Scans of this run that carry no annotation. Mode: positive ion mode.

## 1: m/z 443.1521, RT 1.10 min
46.9821 (36.5)
112.1044 (23.5)
173.0848 (35.3)
194.9975 (32.3)
201.8327 (8.8)
206.9784 (36.5)
215.1320 (17.7)
233.0249 (20.6)
233.0623 (100.0)
259.1135 (23.5)
284.1392 (35.9)
302.0121 (22.4)
307.0429 (22.9)
332.9365 (21.2)
359.2443 (24.1)
407.1607 (17.1)
415.0916 (18.8)
422.3750 (21.8)

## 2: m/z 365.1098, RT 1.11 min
136.0730 (52.4)
162.0500 (65.0)
169.0874 (68.2)
175.0665 (80.9)
176.1000 (92.0)
178.9844 (17.5)
195.0085 (50.8)
218.8392 (100.0)
219.0040 (60.3)
233.0794 (80.9)
246.1675 (12.7)
251.0645 (34.9)
251.9258 (68.2)
267.1167 (71.4)
293.9514 (30.1)
301.0548 (49.2)
304.1905 (68.2)
321.1924 (38.1)
333.2231 (88.9)
340.9744 (44.4)
341.2243 (47.6)
344.0379 (87.3)

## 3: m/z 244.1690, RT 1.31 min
97.0669 (52.1)
100.9471 (85.9)
128.9621 (69.0)
129.0593 (9.9)
148.0705 (78.9)
154.0665 (45.1)
159.0754 (91.5)
169.0721 (73.2)
173.0692 (83.1)
180.0403 (100.0)
204.2512 (47.9)
207.9787 (46.5)
223.1043 (62.0)
242.1482 (91.5)

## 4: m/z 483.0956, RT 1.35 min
105.0010 (5.4)
173.0873 (18.7)
178.0805 (16.2)
188.9467 (13.7)
213.1259 (21.9)
216.1311 (17.3)
223.0060 (15.1)
229.1143 (16.6)
233.0612 (15.1)
243.0124 (21.2)
271.0920 (8.3)
273.0038 (15.8)
273.1367 (13.0)
279.0409 (19.1)
285.0385 (13.3)
291.0158 (100.0)
292.0137 (30.6)
292.0613 (15.8)
293.0097 (37.8)
293.8286 (11.9)
303.0009 (15.1)
308.1174 (23.0)
349.9678 (20.1)
353.2658 (12.6)
365.0939 (19.1)
372.1223 (12.2)
380.1287 (12.6)
419.9739 (14.0)
436.0092 (10.1)
448.8311 (5.0)

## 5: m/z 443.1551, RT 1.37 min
118.0805 (10.0)
127.8910 (8.9)
144.0619 (10.0)
167.1089 (9.2)
167.1423 (9.6)
170.8929 (5.8)
175.9417 (6.5)
179.7945 (9.6)
185.0885 (9.8)
197.1259 (6.5)
213.9051 (5.6)
232.0539 (6.9)
232.1297 (7.4)
233.0248 (9.1)
233.0638 (100.0)
234.0618 (24.8)
234.0890 (9.8)
235.8029 (4.9)
235.8640 (4.3)
238.1459 (7.2)
249.0887 (7.8)
270.1167 (7.1)
273.1433 (10.0)
319.0993 (12.9)
324.2269 (5.4)
334.1536 (6.7)
339.0888 (5.4)
345.9893 (7.4)
346.1373 (6.7)
349.1421 (6.5)
392.2055 (10.1)
397.1422 (7.8)

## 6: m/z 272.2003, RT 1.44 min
95.0505 (39.0)
116.0635 (50.4)
124.1366 (46.3)
156.0584 (35.8)
160.0630 (32.5)
162.9379 (43.1)
165.1728 (23.6)
172.0629 (34.2)
184.0686 (100.0)
185.0860 (39.8)
185.9233 (30.9)
186.2382 (15.4)
186.9122 (38.2)
198.0727 (13.0)
198.0906 (58.5)
198.9207 (43.1)
207.0358 (9.8)
210.0757 (39.0)
233.9675 (21.1)
254.9065 (30.1)
270.1791 (41.5)

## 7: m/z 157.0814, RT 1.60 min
101.9453 (85.5)
117.0475 (56.5)
118.9343 (36.2)
130.0532 (66.7)
134.9778 (100.0)
143.0634 (49.3)

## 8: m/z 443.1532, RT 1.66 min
104.0594 (27.8)
197.8002 (10.6)
211.0779 (31.8)
232.9252 (31.1)
233.0620 (100.0)
234.0727 (49.0)
242.9200 (21.9)
249.0422 (31.1)
251.7371 (14.6)
268.1069 (10.6)
299.9727 (23.8)
344.1868 (27.8)
360.0261 (35.8)
386.2520 (29.8)
398.2542 (21.2)
398.9930 (24.5)
425.0624 (13.9)

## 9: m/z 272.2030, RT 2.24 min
112.0791 (37.2)
127.0890 (31.7)
159.0646 (42.1)
161.0084 (35.9)
162.9404 (33.8)
172.0681 (39.3)
184.0696 (20.0)
185.0751 (23.4)
195.0031 (27.6)
211.0775 (28.3)
213.0012 (31.7)
229.0783 (29.0)
252.7921 (25.5)
262.9613 (6.2)
270.1725 (27.6)
272.2008 (100.0)

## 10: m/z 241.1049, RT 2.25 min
103.0448 (66.7)
127.1158 (81.9)
130.0034 (90.3)
135.0699 (70.8)
143.0012 (63.9)
144.0332 (62.5)
144.0619 (62.5)
147.0576 (38.9)
153.9848 (54.2)
159.0677 (63.9)
164.0622 (54.2)
172.0654 (58.3)
172.8649 (55.6)
172.9905 (51.4)
176.9804 (68.1)
184.0722 (76.4)
196.0268 (100.0)
198.1020 (34.7)
207.0442 (58.3)
213.0736 (56.9)
229.0691 (72.2)
233.8942 (47.2)
234.7531 (50.0)

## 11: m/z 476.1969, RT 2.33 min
124.0591 (53.9)
130.0444 (44.1)
138.0531 (35.3)
140.0732 (100.0)
145.0548 (54.9)
175.1036 (43.1)
186.0672 (45.1)
187.0972 (62.7)
194.1096 (48.0)
201.1183 (42.2)
223.0745 (35.3)
227.1342 (41.2)
229.0934 (42.2)
231.0913 (38.2)
231.1488 (49.0)
267.0422 (35.3)
267.1235 (58.8)
269.1010 (25.5)
273.0219 (31.4)
275.0573 (42.2)
279.2107 (44.1)
285.0253 (20.6)
319.0924 (26.5)
329.1609 (37.3)
343.2048 (72.6)
352.8474 (17.7)
365.1893 (23.5)
366.0947 (19.6)
372.9597 (4.9)
373.2249 (35.3)
426.8068 (50.0)
438.0601 (49.0)
438.8516 (36.3)
440.1696 (27.4)
440.4702 (23.5)

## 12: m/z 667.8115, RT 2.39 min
138.0485 (20.6)
219.0427 (24.6)
335.0566 (21.7)
343.1902 (9.7)
384.1156 (16.6)
388.0876 (32.0)
388.2176 (29.2)
389.2054 (32.0)
392.8446 (18.3)
405.0080 (20.0)
413.2577 (28.0)
483.8152 (5.7)
525.1326 (21.7)
532.8752 (25.1)
538.7285 (26.3)
561.9426 (18.3)
564.0812 (24.6)
588.8719 (21.7)
590.6645 (7.4)
610.1298 (29.7)
614.9800 (20.6)
623.3068 (24.0)
625.2355 (33.7)
627.6257 (34.3)
649.2819 (20.0)
666.2015 (7.4)
667.8048 (100.0)

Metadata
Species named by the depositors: Bacteria
Instrument: maXis
Medium: ISP2
Material: bacterial culture
Health: cystic fibrosis
Method: maXis LC-MS/MS
Data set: CF sputum bacterial isolates
Tags: Cystic Fibrosis isolates
